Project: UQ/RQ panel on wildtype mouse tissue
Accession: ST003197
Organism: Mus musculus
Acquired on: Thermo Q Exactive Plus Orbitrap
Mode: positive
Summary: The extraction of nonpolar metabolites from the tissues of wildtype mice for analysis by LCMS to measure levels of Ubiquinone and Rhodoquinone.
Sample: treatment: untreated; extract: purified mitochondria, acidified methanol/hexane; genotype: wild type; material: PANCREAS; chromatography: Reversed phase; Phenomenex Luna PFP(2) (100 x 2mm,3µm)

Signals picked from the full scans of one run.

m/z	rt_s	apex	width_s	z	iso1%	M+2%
794.616	380	2.4e4	11	-	-	-
601.467	380	2.1e4	9	-	-	-
700.568	381	2.2e4	9	-	-	-
953.762	382	2.8e4	7	-	-	-
928.737	382	2.4e4	4	-	-	-
969.728	382	2.4e4	7	1	86	-
922.788	383	7.8e4	6	-	-	-
948.803	383	7.0e4	6	1	63	-
943.710	383	2.5e4	7	1	94	-
896.770	383	5.3e4	7	-	-	-
907.643	383	2.0e4	14	-	-	-
771.641	384	4.4e4	11	-	-	-
708.623	384	2.2e4	14	1	47	-
715.593	385	6.0e4	9	-	-	-
772.638	386	2.5e4	12	-	-	-
717.710	386	2.5e4	8	1	40	-
804.785	386	2.1e4	4	-	-	-
740.601	386	6.6e4	10	1	53	-
739.703	386	3.3e4	9	-	-	-
662.580	386	2.7e4	6	-	-	-
631.538	386	2.7e4	4	-	-	-
738.511	386	2.1e4	10	-	-	-
804.777	386	2.1e4	10	1	49	-
926.822	387	5.2e4	11	-	-	-
734.742	387	4.9e4	10	1	59	20
792.572	387	3.0e4	18	-	-	-
748.547	387	3.0e4	36	1	60	-
793.583	387	2.6e4	18	-	-	-
601.517	387	2.5e4	5	-	-	-
713.446	387	2.3e4	54	-	-	-
687.402	387	2.3e4	14	-	-	-
721.498	387	2.3e4	9	-	-	-
961.697	388	5.4e4	8	1	85	62
810.562	388	4.4e4	6	-	-	-
753.513	388	3.3e4	88	-	-	-
785.589	388	3.2e4	23	-	-	-
762.568	388	2.2e4	19	-	-	-
892.837	388	2.1e4	4	-	-	-
935.689	388	5.0e4	9	-	-	-
836.580	388	2.6e4	16	-	-	-
797.527	388	2.4e4	6	-	-	-
909.667	388	2.3e4	6	-	-	-
774.585	388	2.2e4	23	-	-	-
710.514	388	2.2e4	15	-	-	-
879.750	389	4.4e4	8	-	-	-
927.829	389	3.5e4	8	-	-	-
876.658	389	2.5e4	18	-	-	-
728.599	389	2.2e4	14	-	-	-
832.651	389	2.2e4	5	-	-	-
834.603	389	2.2e4	41	-	-	-
737.551	389	3.9e4	139	-	-	-
688.514	389	3.7e4	9	-	-	-
767.532	389	2.7e4	130	-	-	-
791.547	389	2.2e4	9	-	-	-
624.554	390	7.5e4	9	1	47	-
851.711	390	7.3e4	11	1	62	-
936.686	390	3.2e4	6	1	80	-
710.629	390	2.7e4	23	-	-	-
835.570	390	2.5e4	9	-	-	-
867.676	391	6.5e4	9	1	59	-
650.571	391	3.4e4	10	-	-	-
825.694	391	4.5e4	7	-	-	-
841.670	391	3.7e4	8	1	66	49
742.622	392	7.3e4	20	1	53	-
820.738	392	6.3e4	9	-	-	-
716.553	392	4.0e4	192	1	45	-
832.635	392	2.7e4	6	-	-	-
774.569	392	2.4e4	5	-	-	-
605.408	392	2.4e4	26	-	-	-
661.506	392	2.3e4	62	-	-	-
826.700	393	2.9e4	7	-	-	-
822.763	393	2.1e4	6	-	-	-
821.741	394	4.4e4	7	-	-	-
794.736	394	2.9e4	3	1	64	-
627.577	395	8.4e4	23	-	-	-
810.695	395	2.6e4	11	-	-	-
920.692	396	3.0e4	13	-	-	-
768.709	396	2.0e4	7	1	62	-
631.533	397	2.1e4	5	-	-	-
950.819	397	3.4e4	5	1	70	-
792.560	397	2.7e4	8	-	-	-
662.608	397	2.3e4	35	-	-	-
785.581	397	2.2e4	9	-	-	-
671.630	398	3.5e4	10	-	-	-
832.646	398	2.7e4	6	-	-	-
661.498	398	2.5e4	15	-	-	-
750.523	398	2.5e4	18	1	76	-
874.790	398	2.3e4	5	-	-	-
608.606	399	4.2e4	7	-	-	-
925.808	399	3.9e4	23	-	-	-
951.842	399	2.2e4	7	-	-	-
789.626	399	2.4e4	17	-	-	-
656.622	400	3.3e4	34	-	-	-
929.752	400	2.8e4	9	-	-	-
643.603	400	2.7e4	7	-	-	-
706.630	400	4.5e4	15	1	50	-
637.597	400	3.7e4	31	-	-	-
924.802	401	5.6e4	26	-	-	-
669.422	401	3.0e4	44	-	-	-
945.731	401	3.0e4	18	-	-	-
797.541	401	2.4e4	36	-	-	-
836.574	401	2.2e4	5	-	-	-
810.552	402	3.8e4	10	-	-	-
689.525	402	2.5e4	110	-	-	-
793.595	402	2.5e4	8	-	-	-
636.588	403	7.7e4	26	-	-	-
796.529	403	3.6e4	74	-	-	-
748.551	403	2.7e4	10	-	-	-
629.606	403	2.5e4	26	-	-	-
608.602	404	4.6e4	17	-	-	-
624.598	404	4.3e4	31	-	-	-
609.606	404	3.4e4	27	-	-	-
886.802	405	3.4e4	6	1	63	-
810.555	405	4.0e4	18	-	-	-
671.627	405	3.6e4	38	-	-	-
860.782	405	2.9e4	9	1	61	-
946.728	405	2.7e4	14	-	-	-
720.648	405	2.6e4	37	-	-	-
635.464	406	3.3e4	106	-	-	-
750.524	406	2.5e4	61	-	-	-
782.566	406	2.2e4	63	-	-	-
710.509	406	2.1e4	17	-	-	-
834.763	407	2.9e4	10	1	66	45
929.725	407	2.9e4	6	1	85	47
625.601	407	2.2e4	29	-	-	-
751.530	407	2.4e4	5	-	-	-
601.465	407	2.1e4	24	-	-	-
650.646	408	3.2e4	12	-	-	-
924.798	408	2.1e4	8	-	-	-
836.588	409	2.2e4	23	1	76	-
808.737	410	2.3e4	9	-	-	-
776.577	411	2.4e4	75	-	-	-
835.582	412	2.3e4	22	-	-	-
879.629	412	5.0e4	12	-	-	-
631.623	412	3.4e4	60	-	-	-
637.604	412	2.9e4	15	-	-	-
893.703	412	2.2e4	3	1	67	-
634.454	415	7.2e4	250	-	-	-
744.576	415	2.3e4	6	-	-	-
746.560	415	2.3e4	9	-	-	-
690.521	415	2.2e4	22	-	-	-
762.560	415	2.2e4	11	-	-	-
652.604	416	4.5e4	4	-	-	-
928.844	416	4.0e4	9	-	-	-
774.586	416	2.2e4	7	-	-	-
880.616	417	2.4e4	2	-	-	-
832.649	417	2.1e4	15	-	-	-
963.716	418	5.4e4	9	1	91	61
926.819	418	4.2e4	11	1	69	-
706.635	418	3.8e4	20	-	-	-
679.476	418	3.4e4	44	-	-	-
636.598	418	5.3e4	8	-	-	-
929.854	418	2.5e4	6	-	-	-
661.499	418	2.1e4	11	-	-	-
931.765	419	2.9e4	10	1	64	-
748.545	419	2.5e4	7	-	-	-
601.517	419	2.2e4	6	1	37	-
903.833	419	3.8e4	9	1	40	-
924.758	419	2.5e4	7	-	-	-
937.697	420	4.7e4	9	1	74	55
947.741	420	2.8e4	14	-	-	-
893.697	420	2.4e4	33	-	-	-
604.614	420	2.3e4	15	-	-	-
898.740	420	2.3e4	6	-	-	-
907.783	422	3.1e4	2	-	-	-
748.549	422	2.7e4	54	-	-	-
746.565	422	2.3e4	89	-	-	-
761.589	422	2.3e4	14	-	-	-
614.484	424	3.1e4	68	-	-	-
853.169	424	2.8e4	6	-	-	-
877.809	424	2.7e4	11	1	50	-
792.571	424	2.7e4	31	-	-	-
604.612	424	2.6e4	23	1	55	26
855.170	424	2.4e4	8	1	70	-
601.459	424	2.3e4	4	-	-	-
629.609	424	2.2e4	26	-	-	-
874.264	424	2.1e4	9	1	84	76
708.648	424	6.7e4	34	1	48	-
843.684	424	5.4e4	9	1	54	-
665.627	424	4.3e4	24	-	-	-
688.523	424	4.3e4	190	-	-	-
911.681	424	4.1e4	10	1	82	61
642.511	424	3.9e4	82	-	-	-
684.653	424	3.2e4	23	-	-	-
854.169	424	2.6e4	6	-	-	-
646.614	424	2.6e4	42	-	-	-
704.517	424	2.6e4	111	-	-	-
796.525	425	2.7e4	3	-	-	-
851.791	426	2.6e4	8	-	-	-
653.634	426	2.3e4	16	-	-	-
885.678	426	2.1e4	11	-	-	-
886.687	426	2.1e4	13	-	-	-
827.712	426	7.4e4	8	1	57	24
648.631	426	6.1e4	28	1	46	-
650.645	426	3.2e4	50	-	-	-
722.663	426	3.0e4	32	1	53	-
629.503	426	2.1e4	102	-	-	-
744.572	426	2.1e4	16	1	66	-
618.632	427	3.6e4	39	-	-	-
699.668	427	2.8e4	14	-	-	-
